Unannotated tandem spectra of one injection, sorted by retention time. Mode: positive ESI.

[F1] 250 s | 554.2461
```
554.252, 100%
536.238, 28%
537.239, 18%
537.278, 14%
502.238, 14%
424.091, 13%
400.979, 13%
533.350, 13%
172.117, 13%
379.021, 13%
391.125, 12%
517.290, 12%
493.217, 12%
316.938, 11%
518.217, 11%
294.104, 11%
348.123, 11%
319.932, 10%
```

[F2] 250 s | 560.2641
```
560.263, 100%
149.154, 17%
480.293, 17%
376.211, 16%
286.121, 16%
228.127, 15%
201.164, 14%
558.236, 14%
374.157, 14%
524.062, 13%
182.097, 12%
516.179, 12%
294.077, 12%
337.249, 12%
484.248, 12%
524.256, 12%
398.253, 11%
243.132, 11%
```

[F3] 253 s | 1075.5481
```
560.261, 100%
539.276, 29%
561.265, 28%
538.278, 19%
535.767, 17%
554.280, 15%
560.353, 15%
1045.308, 15%
411.185, 13%
462.289, 13%
538.361, 13%
482.272, 12%
562.282, 12%
376.201, 12%
507.978, 11%
527.522, 11%
538.398, 11%
688.116, 11%
```

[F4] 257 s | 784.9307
```
480.279, 100%
538.279, 44%
481.279, 38%
516.292, 36%
539.278, 27%
517.304, 26%
462.265, 21%
498.283, 20%
499.288, 17%
463.266, 15%
541.279, 13%
301.006, 13%
553.225, 12%
543.728, 11%
125.083, 11%
477.152, 11%
267.129, 10%
269.108, 10%
```

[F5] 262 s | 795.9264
```
480.278, 100%
538.277, 66%
462.267, 47%
539.278, 33%
481.278, 30%
498.284, 21%
463.265, 16%
482.282, 14%
126.023, 13%
497.273, 11%
337.254, 11%
560.249, 11%
355.266, 10%
554.256, 9%
536.250, 9%
516.300, 8%
465.282, 8%
356.265, 8%
```

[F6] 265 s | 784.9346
```
538.282, 100%
480.278, 83%
539.278, 36%
481.278, 31%
462.263, 26%
498.291, 25%
516.296, 21%
540.282, 16%
499.291, 11%
500.282, 9%
482.288, 8%
520.264, 8%
337.258, 7%
502.254, 7%
463.272, 6%
534.338, 6%
464.268, 6%
517.296, 6%
```

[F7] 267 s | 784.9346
```
480.277, 100%
538.277, 81%
481.281, 27%
498.285, 25%
539.280, 23%
516.300, 18%
462.262, 18%
536.269, 14%
540.275, 11%
517.287, 11%
463.266, 11%
496.269, 9%
126.021, 8%
499.287, 7%
541.284, 7%
373.280, 6%
520.270, 6%
502.255, 6%
```

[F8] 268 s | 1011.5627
```
496.271, 100%
498.280, 34%
480.275, 33%
464.277, 24%
478.262, 23%
514.285, 22%
481.274, 21%
497.279, 21%
423.698, 14%
462.267, 14%
499.286, 14%
482.288, 13%
889.545, 12%
500.292, 10%
308.205, 10%
793.951, 10%
357.132, 9%
337.241, 9%
```

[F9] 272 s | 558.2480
```
558.249, 100%
538.245, 16%
157.144, 14%
552.212, 14%
364.124, 13%
80.895, 12%
148.008, 11%
191.104, 11%
461.521, 11%
65.071, 10%
367.134, 10%
311.281, 10%
416.199, 10%
553.325, 10%
157.107, 9%
510.235, 9%
411.214, 9%
531.768, 9%
```

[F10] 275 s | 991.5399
```
496.273, 100%
497.274, 29%
478.260, 13%
498.276, 12%
461.256, 8%
126.021, 8%
464.279, 7%
479.263, 6%
157.101, 5%
460.253, 5%
991.534, 4%
336.237, 4%
208.062, 4%
335.241, 4%
428.088, 3%
480.253, 3%
482.301, 3%
462.841, 3%
```

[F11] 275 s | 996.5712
```
496.271, 100%
497.278, 39%
464.283, 31%
498.279, 26%
482.295, 25%
478.259, 22%
465.286, 20%
479.266, 13%
480.267, 11%
500.304, 8%
126.021, 7%
371.257, 6%
460.261, 6%
498.671, 6%
870.558, 6%
871.538, 6%
658.465, 6%
243.213, 6%
```

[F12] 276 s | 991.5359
```
496.271, 100%
497.275, 29%
478.262, 15%
460.258, 10%
481.282, 10%
870.553, 9%
371.271, 9%
147.120, 8%
327.964, 8%
464.279, 6%
504.266, 6%
500.301, 6%
126.021, 6%
170.057, 6%
369.129, 6%
770.116, 6%
133.068, 6%
925.813, 5%
```

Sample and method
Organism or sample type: Mus musculus
MS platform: maXis
Method: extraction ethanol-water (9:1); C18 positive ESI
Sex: female
Extract: ethanol-water (9:1)
Health: healthy
Genotype: specific pathogen free
Data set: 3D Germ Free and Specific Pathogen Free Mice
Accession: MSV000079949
